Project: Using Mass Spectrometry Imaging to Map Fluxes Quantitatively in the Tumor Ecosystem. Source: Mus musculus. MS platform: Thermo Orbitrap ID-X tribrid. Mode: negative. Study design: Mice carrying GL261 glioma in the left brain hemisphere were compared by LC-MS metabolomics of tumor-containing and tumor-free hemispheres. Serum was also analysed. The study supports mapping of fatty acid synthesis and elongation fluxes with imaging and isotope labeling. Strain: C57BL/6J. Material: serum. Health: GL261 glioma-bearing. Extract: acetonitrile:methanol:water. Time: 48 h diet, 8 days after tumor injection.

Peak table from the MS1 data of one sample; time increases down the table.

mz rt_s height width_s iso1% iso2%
555.443 40 7.8e4 10 - -
279.734 40 6.4e4 8 - -
235.171 40 2.8e4 14 - -
736.520 42 1.4e5 10 - -
559.474 42 1.4e5 12 46 -
489.278 42 1.2e5 8 - -
355.264 42 1.0e5 10 - -
178.880 42 9.4e4 10 - -
473.283 42 9.4e4 8 - -
311.295 42 7.2e4 8 - -
265.217 42 6.3e4 10 - -
333.271 42 5.5e4 8 - -
533.458 42 4.8e4 8 - -
236.178 42 4.6e4 8 - -
449.364 42 4.6e4 12 - -
473.364 42 4.6e4 8 - -
298.943 42 4.6e4 6 - -
583.257 42 3.6e4 10 - -
70.816 42 3.4e4 8 - -
155.874 42 3.3e4 6 - -
239.201 42 2.8e4 10 - -
70.564 42 2.7e4 8 - -
267.813 42 2.5e4 6 - -
265.147 42 2.4e4 8 - -
480.348 42 2.2e4 27 - -
297.153 42 2.1e4 10 - -
339.327 42 1.8e4 6 - -
221.156 44 1.4e5 14 - -
283.273 44 1.2e5 10 - -
331.264 44 1.2e5 10 25 -
251.202 44 1.2e5 12 - -
299.309 44 1.2e5 8 - -
529.285 44 1.0e5 8 - -
275.202 44 1.0e5 8 - -
515.305 44 1.0e5 8 - -
69.809 44 9.1e4 10 - -
291.069 44 9.0e4 8 - -
69.808 44 8.8e4 8 - -
561.489 44 8.3e4 8 38 -
396.218 44 8.0e4 10 - -
223.170 44 7.9e4 12 - -
256.230 44 7.8e4 10 - -
249.186 44 7.7e4 12 - -
239.165 44 7.2e4 10 - -
297.243 44 6.9e4 10 - -
335.223 44 6.7e4 8 - -
271.228 44 6.6e4 8 - -
282.243 44 6.5e4 10 - -
233.221 44 6.2e4 8 - -
283.275 44 6.0e4 10 - -
231.215 44 5.9e4 10 - -
173.424 44 5.8e4 14 - -
70.312 44 5.6e4 8 - -
563.506 44 5.2e4 8 - -
535.474 44 5.2e4 10 49 -
344.153 44 5.2e4 8 - -
239.242 44 5.0e4 10 - -
230.211 44 4.8e4 8 - -
357.271 44 4.7e4 8 - -
236.231 44 4.6e4 8 - -
241.181 44 4.5e4 10 - -
213.187 44 4.4e4 21 - -
220.146 44 4.4e4 12 - -
250.145 44 3.9e4 8 - -
238.238 44 3.8e4 8 - -
235.228 44 3.7e4 10 - -
70.817 44 3.6e4 12 - -
232.218 44 3.3e4 10 - -
209.154 44 3.2e4 12 - -
234.225 44 3.1e4 8 - -
283.278 44 2.9e4 10 - -
345.244 44 2.8e4 10 - -
321.244 44 2.6e4 10 - -
75.809 44 2.4e4 8 - -
157.872 44 1.8e4 10 - -
840.543 44 1.6e4 16 - -
193.123 46 1.4e5 8 - -
165.041 46 1.4e5 15 - -
195.139 46 1.3e5 10 - -
185.154 46 1.2e5 10 - -
291.036 46 1.1e5 10 - -
267.265 46 1.0e5 10 - -
225.186 46 9.2e4 12 - -
157.087 46 8.4e4 17 - -
213.186 46 8.2e4 12 - -
239.128 46 7.1e4 8 - -
197.154 46 6.9e4 8 - -
261.245 46 6.8e4 10 - -
251.129 46 6.5e4 10 - -
279.200 46 6.2e4 8 - -
183.139 46 5.9e4 8 - -
313.078 46 5.9e4 8 - -
209.118 46 5.8e4 12 - -
213.149 46 5.6e4 8 - -
870.586 46 5.1e4 14 61 90
312.291 46 5.0e4 12 - -
187.134 46 4.2e4 8 - -
854.615 46 3.6e4 10 82 -
220.148 46 3.5e4 14 - -
297.246 46 3.4e4 12 - -
283.271 46 2.8e4 14 - -
309.170 46 2.6e4 15 - -
844.569 48 1.2e5 10 79 -
869.566 48 1.0e5 12 - -
619.290 48 9.8e4 15 - -
842.556 48 9.7e4 12 - -
498.290 48 9.3e4 12 43 -
824.577 48 9.0e4 12 82 80
307.065 48 8.2e4 10 - -
223.028 48 8.1e4 14 - -
239.059 48 7.6e4 14 - -
167.108 48 7.6e4 8 - -
279.125 48 7.2e4 12 - -
867.559 48 7.1e4 12 - -
866.556 48 7.0e4 12 - -
868.564 48 6.5e4 10 - -
873.598 48 5.7e4 12 79 62
832.603 48 5.4e4 12 - -
830.597 48 4.8e4 12 81 -
622.300 48 4.4e4 14 50 -
374.244 48 3.9e4 12 - -
860.634 48 3.7e4 10 - -
871.572 48 3.4e4 17 - -
862.641 48 3.3e4 8 - -
173.118 48 3.3e4 14 - -
429.373 48 3.1e4 14 - -
844.607 48 2.5e4 8 - -
353.234 48 2.0e4 8 - -
279.124 50 1.0e5 8 - -
843.559 50 8.7e4 14 - -
159.103 50 8.3e4 8 - -
155.108 50 7.3e4 8 - -
198.113 50 6.3e4 6 - -
473.218 50 6.2e4 10 - -
185.118 50 5.8e4 10 - -
242.176 50 5.8e4 8 - -
201.113 50 5.0e4 8 - -
141.092 50 4.9e4 10 - -
829.595 50 4.7e4 10 - -
200.129 50 4.4e4 12 - -
249.149 50 2.3e4 10 - -
199.133 50 2.1e4 14 - -
163.076 50 1.9e4 23 - -
129.092 52 1.4e5 8 - -
391.285 52 9.3e4 14 - -
205.159 52 7.1e4 10 - -
413.197 52 6.4e4 16 - -
153.019 52 5.6e4 10 - -
183.102 52 4.2e4 14 - -
182.988 52 4.0e4 29 - -
223.030 52 3.7e4 10 - -
211.134 52 3.5e4 10 - -
405.265 52 3.0e4 12 - -
283.191 52 2.9e4 8 - -
219.175 52 1.4e4 18 - -
247.133 54 5.4e4 8 - -
227.129 54 2.9e4 16 - -
241.108 54 1.6e4 16 - -
79.957 56 1.3e5 10 - -
595.394 56 1.1e5 14 - -
524.278 56 1.1e5 14 - -
527.289 56 1.1e5 14 - -
182.964 56 1.0e5 14 - -
163.040 56 9.8e4 10 - -
377.269 56 8.3e4 10 - -
526.285 56 6.2e4 14 - -
602.417 56 5.2e4 14 - -
184.961 56 3.3e4 10 - -
626.347 56 2.9e4 14 - -
460.259 56 2.7e4 16 - -
627.350 56 2.3e4 12 - -
169.087 56 2.2e4 16 - -
481.236 56 1.8e4 12 - -
596.397 58 1.1e5 14 - -
600.410 58 1.1e5 14 61 -
205.118 58 7.7e4 6 - -
503.288 58 7.5e4 14 33 -
525.282 58 6.8e4 16 - -
502.285 58 5.5e4 12 - -
609.352 58 5.0e4 12 42 -
603.421 58 4.0e4 14 - -
173.081 58 3.5e4 14 - -
257.175 58 2.8e4 14 - -
478.295 58 2.7e4 12 - -
629.357 58 2.7e4 14 - -
439.274 58 2.7e4 12 - -
173.425 58 2.6e4 16 - -
121.029 58 2.5e4 33 - -
587.394 58 2.3e4 12 - -
454.285 58 1.8e4 10 - -
441.281 58 1.8e4 14 - -
458.239 58 1.7e4 8 - -
116.071 58 1.3e4 16 - -
165.055 60 1.4e5 8 - -
598.404 60 1.2e5 14 - -
594.390 60 1.1e5 14 - -
412.246 60 1.1e5 12 - -
345.207 60 1.0e5 12 - -
107.050 60 9.4e4 8 - -
597.401 60 9.3e4 14 - -
151.040 60 9.0e4 10 - -
164.035 60 9.0e4 8 - -
479.288 60 8.6e4 12 29 -
582.377 60 7.1e4 14 45 -
435.252 60 6.5e4 12 - -
540.331 60 6.3e4 12 45 23
602.310 60 6.2e4 14 51 -
585.387 60 5.9e4 12 47 -
575.389 60 5.4e4 12 - -
411.243 60 5.3e4 12 - -
413.249 60 5.2e4 12 - -
438.262 60 5.1e4 12 33 -
567.341 60 4.7e4 14 - -
172.997 60 4.6e4 14 - -
605.356 60 4.2e4 14 - -
480.309 60 4.0e4 14 45 -
416.259 60 3.7e4 12 - -
570.341 60 3.6e4 12 51 -
440.278 60 3.6e4 14 - -
584.384 60 3.6e4 12 - -
462.262 60 3.2e4 12 - -
457.236 60 3.1e4 14 - -
164.071 60 2.6e4 8 - -
417.263 60 2.4e4 10 - -
418.266 60 2.3e4 8 - -
172.998 60 2.1e4 10 - -
483.320 60 1.9e4 14 - -
460.245 60 1.8e4 12 - -
453.282 60 1.8e4 8 - -
545.348 60 1.7e4 12 - -
135.045 60 1.5e4 16 - -
474.263 60 1.5e4 10 - -
134.865 60 1.3e4 12 - -
96.968 60 1.3e4 12 - -
75.962 60 1.2e4 14 - -
593.387 62 1.4e5 14 - -
409.236 62 1.4e5 12 - -
436.246 62 1.3e5 14 17 -
599.407 62 1.1e5 14 - -
554.310 62 1.1e5 10 42 -
564.331 62 9.5e4 12 44 13
410.239 62 6.8e4 12 - -
602.346 62 6.3e4 14 - -
560.366 62 6.3e4 10 - -
528.292 62 5.9e4 14 40 -
578.310 62 5.5e4 12 45 -
459.252 62 5.0e4 12 - -
543.341 62 4.9e4 12 43 -
603.350 62 4.8e4 14 45 -
437.268 62 4.7e4 14 31 36
518.325 62 4.7e4 14 39 -
455.288 62 4.2e4 10 36 -
414.253 62 3.7e4 10 - -
237.124 62 3.6e4 14 - -
415.257 62 3.5e4 12 - -
452.279 62 3.4e4 12 - -
494.326 62 3.2e4 8 - -
253.017 62 3.1e4 8 - -
573.352 62 2.7e4 12 - -
521.336 62 2.6e4 10 - -
143.071 62 2.6e4 8 - -
497.336 62 2.5e4 16 - -
253.019 62 2.5e4 8 - -
463.283 62 2.2e4 10 - -
547.354 62 2.2e4 12 - -
580.362 62 2.1e4 10 - -
159.066 62 1.9e4 16 - -
463.270 62 1.9e4 10 - -
118.992 62 1.9e4 10 - -
588.397 62 1.8e4 12 - -
583.371 62 1.7e4 8 - -
422.280 62 1.5e4 8 - -
596.424 62 1.3e4 8 - -
148.906 64 1.1e5 8 - -
83.025 64 8.1e4 8 - -
225.160 64 7.6e4 10 - -
132.929 64 7.2e4 18 - -
378.241 64 6.2e4 6 - -
87.045 64 5.5e4 8 - -
267.123 64 5.1e4 6 - -
185.082 64 3.4e4 14 - -
101.024 64 2.5e4 14 - -
188.986 64 1.9e4 12 - -
147.946 64 1.8e4 8 - -
171.066 64 1.5e4 10 - -
89.016 66 9.2e4 6 - -
73.029 66 8.1e4 6 - -
88.012 66 7.6e4 6 - -
187.097 66 7.4e4 20 - -
204.066 66 4.0e4 6 - -
132.868 66 4.0e4 10 - -
128.035 66 3.7e4 8 - -
205.867 66 2.9e4 6 - -
134.866 66 2.4e4 18 - -
155.001 66 1.8e4 22 - -
169.098 66 1.5e4 10 - -
166.054 67 9.7e4 18 - -
174.958 67 1.3e4 6 - -
139.016 67 4.9e3 10 - -
192.060 70 2.6e4 10 - -
191.062 70 7.6e3 8 - -
188.047 70 6.5e3 33 - -
816.576 70 5.2e3 12 - -
130.932 72 9.4e3 12 - -
191.064 72 5.3e3 12 - -
129.056 74 1.2e4 10 - -
232.924 74 6.5e3 23 - -
96.977 76 2.0e4 37 - -
276.933 76 4.3e3 12 - -
270.976 76 3.5e3 18 - -
765.567 76 2.9e3 16 - -
129.019 78 9.7e4 14 - -
154.947 78 8.1e4 21 - -
172.958 78 7.1e4 21 - -
273.985 78 8.4e3 29 - -
291.996 78 6.9e3 25 - -
194.905 78 5.8e3 23 - -
173.957 78 4.7e3 16 - -
255.244 78 4.5e3 23 - -
135.968 78 4.4e3 12 - -
95.980 80 4.4e4 29 7 -
75.010 80 2.6e4 12 - -
180.878 80 1.9e4 8 - -
75.010 80 8.0e3 16 - -
232.927 80 5.0e3 23 - -
179.036 80 3.3e3 16 - -
108.996 82 5.4e4 16 - -
162.903 82 2.1e4 14 - -
164.901 82 9.8e3 16 - -
276.931 82 6.3e3 25 - -
194.939 82 4.9e3 21 - -
876.607 82 3.8e3 18 - -
311.296 82 3.4e3 18 - -
96.978 84 1.2e4 14 - -
162.905 84 8.5e3 14 - -
235.953 84 6.0e3 18 - -
336.898 84 5.9e3 21 - -
164.903 84 5.2e3 12 - -
595.346 84 4.4e3 23 - -
91.040 84 3.4e3 21 - -
220.149 84 3.4e3 23 - -
430.994 84 3.3e3 25 - -
121.041 84 3.1e3 22 - -
148.906 86 2.3e4 14 - -
75.010 86 1.7e4 16 - -
94.039 86 1.5e4 10 - -
297.243 86 4.6e3 26 - -
180.880 88 2.7e4 16 - -
91.032 88 2.0e4 16 - -
143.109 88 9.6e3 35 - -
136.974 88 7.0e3 29 - -
273.988 88 6.6e3 21 - -
115.004 88 4.4e3 8 - -
280.239 88 4.1e3 21 - -
127.948 88 3.2e3 25 - -
227.202 90 1.4e5 16 5 -
146.909 90 9.9e4 20 - -
284.268 90 6.1e4 16 - -
199.170 90 4.2e4 24 16 -
171.139 90 4.1e4 24 - -
269.248 90 1.6e4 24 - -
213.186 90 1.5e4 28 - -
188.045 90 8.3e3 33 - -
190.059 90 6.9e3 33 - -
182.874 90 6.0e3 16 - -
283.274 90 5.8e3 18 - -
597.352 90 5.0e3 23 - -
242.223 90 4.2e3 23 - -
601.384 90 4.2e3 25 - -
180.879 92 6.6e4 14 - -
93.001 92 4.8e4 18 - -
101.061 92 3.1e4 14 - -
148.907 92 2.7e4 12 - -
171.140 92 2.4e4 25 - -
75.962 92 1.8e4 40 - -
157.087 92 1.6e4 30 - -
255.241 92 1.2e4 55 - -
269.251 92 1.2e4 24 - -
269.811 92 9.1e3 12 - -
267.813 92 8.8e3 16 - -
118.993 92 8.5e3 24 - -
594.342 92 7.5e3 23 - -
163.076 92 6.0e3 23 - -
598.374 92 5.4e3 29 - -
269.814 92 5.2e3 10 - -
269.212 92 5.2e3 29 - -
185.118 92 4.6e3 27 - -
574.356 92 4.5e3 21 - -
154.087 92 4.4e3 18 - -
199.134 92 3.9e3 14 - -
157.089 94 1.0e4 32 - -
185.156 94 9.2e3 44 - -
99.045 94 5.5e3 18 - -
333.156 94 5.4e3 18 - -
74.991 96 9.9e3 14 - -
236.105 96 9.6e3 16 - -
593.388 98 5.3e4 20 - -
525.283 98 3.1e4 22 - -
480.349 98 2.6e4 20 29 -
166.056 98 2.5e4 53 - -
